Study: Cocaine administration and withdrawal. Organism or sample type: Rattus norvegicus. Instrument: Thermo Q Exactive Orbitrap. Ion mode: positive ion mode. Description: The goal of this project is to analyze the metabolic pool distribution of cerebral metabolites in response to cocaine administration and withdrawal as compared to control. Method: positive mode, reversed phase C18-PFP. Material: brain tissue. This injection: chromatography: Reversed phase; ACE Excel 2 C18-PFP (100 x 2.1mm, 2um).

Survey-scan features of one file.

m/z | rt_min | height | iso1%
168.9 | 0.62 | 6.2e5 | -
191.0 | 0.62 | 5.1e5 | -
194.1 | 0.62 | 3.4e5 | -
213.2 | 0.62 | 3.2e5 | -
178.2 | 0.62 | 1.4e5 | -
156.2 | 0.63 | 1.5e6 | 7
128.1 | 0.63 | 2.3e5 | -
197.2 | 0.63 | 1.9e5 | -
104.2 | 0.64 | 2.0e7 | 6
175.2 | 0.64 | 6.7e6 | 8
329.8 | 0.64 | 2.4e5 | -
266.2 | 0.64 | 2.4e5 | 26
164.1 | 0.64 | 1.4e5 | -
222.1 | 0.64 | 1.3e5 | -
224.1 | 0.64 | 2.6e5 | -
151.1 | 0.64 | 1.6e5 | -
133.2 | 0.64 | 1.3e5 | -
90.1 | 0.65 | 2.5e7 | 3
184.1 | 0.65 | 1.5e6 | -
179.0 | 0.65 | 5.2e5 | -
216.1 | 0.65 | 5.2e5 | 10
215.1 | 0.65 | 2.6e5 | -
134.2 | 0.65 | 1.5e5 | -
147.2 | 0.65 | 1.8e6 | -
277.0 | 0.65 | 6.9e5 | 13
162.2 | 0.66 | 5.4e6 | 9
258.1 | 0.66 | 5.3e6 | 9
120.1 | 0.66 | 2.7e6 | -
269.9 | 0.66 | 3.7e5 | 13
306.9 | 0.66 | 2.1e5 | 16
276.3 | 0.66 | 1.6e5 | -
208.9 | 0.66 | 1.5e5 | 15
148.1 | 0.67 | 1.2e7 | 7
132.2 | 0.67 | 2.1e5 | -
294.8 | 0.67 | 1.6e5 | -
291.2 | 0.67 | 1.5e5 | -
198.2 | 0.67 | 6.3e5 | -
334.8 | 0.67 | 5.5e5 | 13
207.9 | 0.67 | 3.5e5 | -
327.7 | 0.67 | 3.3e5 | 13
333.5 | 0.67 | 1.6e5 | -
299.8 | 0.67 | 1.4e5 | 16
265.1 | 0.67 | 1.3e5 | -
180.0 | 0.67 | 1.2e5 | -
121.2 | 0.68 | 6.0e5 | 10
252.1 | 0.68 | 3.4e5 | -
166.1 | 0.69 | 1.7e6 | 7
169.2 | 0.69 | 4.7e5 | -
170.1 | 0.69 | 4.4e5 | 13
349.9 | 0.69 | 1.3e5 | 30
248.1 | 0.69 | 1.3e5 | -
118.2 | 0.69 | 6.8e5 | -
285.3 | 0.69 | 2.9e5 | -
205.2 | 0.69 | 2.4e5 | 17
180.9 | 0.69 | 1.6e5 | -
188.0 | 0.69 | 1.4e5 | -
472.8 | 0.69 | 1.2e5 | 20
285.9 | 0.70 | 1.4e6 | 7
278.9 | 0.70 | 8.5e5 | 10
383.8 | 0.70 | 1.3e5 | 13
146.2 | 0.71 | 5.5e5 | -
282.1 | 0.71 | 2.7e5 | -
153.0 | 0.71 | 2.7e5 | -
191.0 | 0.71 | 1.3e6 | 4
440.8 | 0.71 | 8.6e5 | 12
99.1 | 0.71 | 4.4e5 | -
310.1 | 0.71 | 2.9e5 | 17
127.2 | 0.71 | 2.3e5 | -
173.1 | 0.71 | 2.1e5 | -
360.1 | 0.71 | 2.0e5 | 19
538.6 | 0.71 | 1.5e5 | 19
131.0 | 0.71 | 1.2e5 | -
93.1 | 0.72 | 1.0e7 | 3
104.1 | 0.72 | 1.3e6 | 7
185.0 | 0.72 | 9.3e5 | -
110.3 | 0.72 | 8.3e5 | -
782.7 | 0.72 | 4.9e5 | 30
324.9 | 0.72 | 1.9e5 | 13
175.3 | 0.72 | 1.5e5 | -
514.9 | 0.72 | 1.5e5 | 23
880.2 | 0.72 | 1.3e5 | 43
342.8 | 0.72 | 1.2e5 | -
111.0 | 0.73 | 1.3e6 | 5
157.1 | 0.73 | 8.6e5 | 9
203.2 | 0.73 | 5.3e5 | 21
684.8 | 0.73 | 3.2e5 | 31
222.1 | 0.73 | 1.9e5 | -
162.1 | 0.73 | 3.1e5 | -
116.1 | 0.74 | 3.8e7 | 5
207.8 | 0.74 | 5.8e5 | -
457.9 | 0.74 | 2.8e5 | 17
213.9 | 0.74 | 1.2e5 | -
230.9 | 0.74 | 1.2e6 | 12
272.0 | 0.78 | 5.4e5 | 12
352.9 | 0.78 | 2.8e5 | 14
606.7 | 0.78 | 1.7e5 | 20
508.9 | 0.79 | 4.4e5 | 16
198.1 | 0.79 | 2.4e5 | 15
525.7 | 0.79 | 1.4e5 | 18
124.9 | 0.79 | 5.0e5 | -
758.7 | 0.80 | 2.1e5 | 32
175.1 | 0.81 | 1.4e6 | -
602.8 | 0.81 | 3.0e5 | 19
522.0 | 0.81 | 4.7e5 | 20
504.7 | 0.81 | 3.3e5 | 15
486.8 | 0.81 | 2.1e5 | 19
168.2 | 0.81 | 1.7e5 | -
203.2 | 0.81 | 1.3e5 | -
176.2 | 0.83 | 1.0e6 | 10
306.1 | 0.83 | 2.2e5 | 13
255.1 | 0.84 | 1.7e6 | 13
150.1 | 0.86 | 1.2e6 | 12
102.2 | 0.87 | 2.5e5 | -
186.1 | 0.87 | 1.2e5 | -
228.1 | 0.88 | 4.9e5 | 12
666.8 | 0.89 | 6.1e5 | 28
683.9 | 0.89 | 3.1e5 | 32
278.1 | 0.90 | 8.5e5 | 14
160.2 | 0.90 | 3.4e5 | 12
219.2 | 0.90 | 2.1e5 | 23
136.1 | 0.91 | 1.7e5 | -
130.8 | 0.92 | 1.4e5 | -
141.2 | 0.92 | 1.2e5 | 9
174.1 | 0.93 | 3.4e5 | -
784.0 | 0.94 | 7.4e5 | 35
207.1 | 0.94 | 1.2e5 | -
118.1 | 0.95 | 3.7e7 | 5
234.8 | 0.95 | 1.7e6 | 11
209.8 | 0.95 | 5.7e5 | 9
234.2 | 0.96 | 3.4e5 | -
146.1 | 0.96 | 7.9e5 | 8
244.0 | 0.96 | 3.6e5 | 12
219.1 | 1.00 | 1.2e5 | 24
130.1 | 1.01 | 1.1e6 | 9
217.2 | 1.01 | 2.0e5 | 23
113.1 | 1.02 | 7.4e5 | -
104.2 | 1.02 | 2.7e5 | -
245.0 | 1.03 | 2.6e5 | -
189.1 | 1.03 | 2.2e5 | 16
324.0 | 1.03 | 2.7e5 | 12
828.8 | 1.04 | 6.1e5 | 32
845.9 | 1.04 | 4.0e5 | 31
167.1 | 1.05 | 1.2e5 | -
204.2 | 1.06 | 5.8e5 | 13
256.2 | 1.06 | 1.3e5 | 17
170.1 | 1.07 | 8.4e6 | 8
998.0 | 1.07 | 1.7e5 | 35
338.8 | 1.07 | 1.3e5 | 14
91.2 | 1.07 | 2.0e5 | -
130.2 | 1.08 | 3.4e5 | -
185.1 | 1.08 | 1.9e5 | -
169.1 | 1.09 | 1.3e6 | -
336.9 | 1.09 | 5.0e5 | 17
504.4 | 1.09 | 3.7e5 | 16
672.4 | 1.09 | 2.0e5 | 42
503.9 | 1.09 | 1.5e5 | -
124.1 | 1.10 | 1.4e6 | -
153.1 | 1.10 | 2.1e7 | 6
304.8 | 1.10 | 1.2e5 | 21
198.1 | 1.11 | 5.7e5 | 12
488.6 | 1.11 | 1.3e5 | 24
150.1 | 1.12 | 9.7e6 | 8
102.2 | 1.12 | 2.8e5 | -
297.7 | 1.12 | 3.2e5 | 18
316.8 | 1.12 | 1.9e5 | -
300.8 | 1.12 | 1.8e5 | -
280.1 | 1.13 | 3.7e6 | 12
149.0 | 1.13 | 1.8e6 | -
166.0 | 1.13 | 1.0e6 | 9
990.8 | 1.13 | 2.6e5 | 41
131.1 | 1.13 | 1.7e5 | -
137.1 | 1.14 | 2.5e6 | 7
247.2 | 1.14 | 4.5e5 | 15
123.1 | 1.14 | 2.8e5 | -
230.2 | 1.14 | 2.1e5 | 18
180.9 | 1.14 | 1.3e5 | -
114.2 | 1.14 | 6.8e5 | 11
139.0 | 1.16 | 2.5e5 | 10
282.1 | 1.21 | 1.2e5 | -
657.9 | 1.23 | 2.0e5 | -
738.8 | 1.24 | 2.6e5 | 54
316.2 | 1.24 | 3.3e5 | 19
346.2 | 1.24 | 1.6e5 | 18
748.2 | 1.24 | 1.3e5 | -
820.2 | 1.25 | 3.2e5 | -
747.4 | 1.25 | 1.2e5 | -
828.3 | 1.25 | 1.2e5 | 46
828.7 | 1.25 | 1.5e5 | 33
904.6 | 1.25 | 1.4e5 | 26
202.2 | 1.26 | 3.3e5 | 11
304.9 | 1.26 | 3.2e5 | 14
896.4 | 1.26 | 1.4e5 | -
819.8 | 1.26 | 1.3e5 | 74
901.0 | 1.26 | 1.3e5 | 51
153.1 | 1.27 | 2.1e6 | 7
124.2 | 1.27 | 6.2e5 | -
259.1 | 1.27 | 3.8e5 | 11
312.1 | 1.27 | 3.4e5 | 11
281.9 | 1.27 | 1.6e5 | -
139.0 | 1.28 | 3.2e5 | -
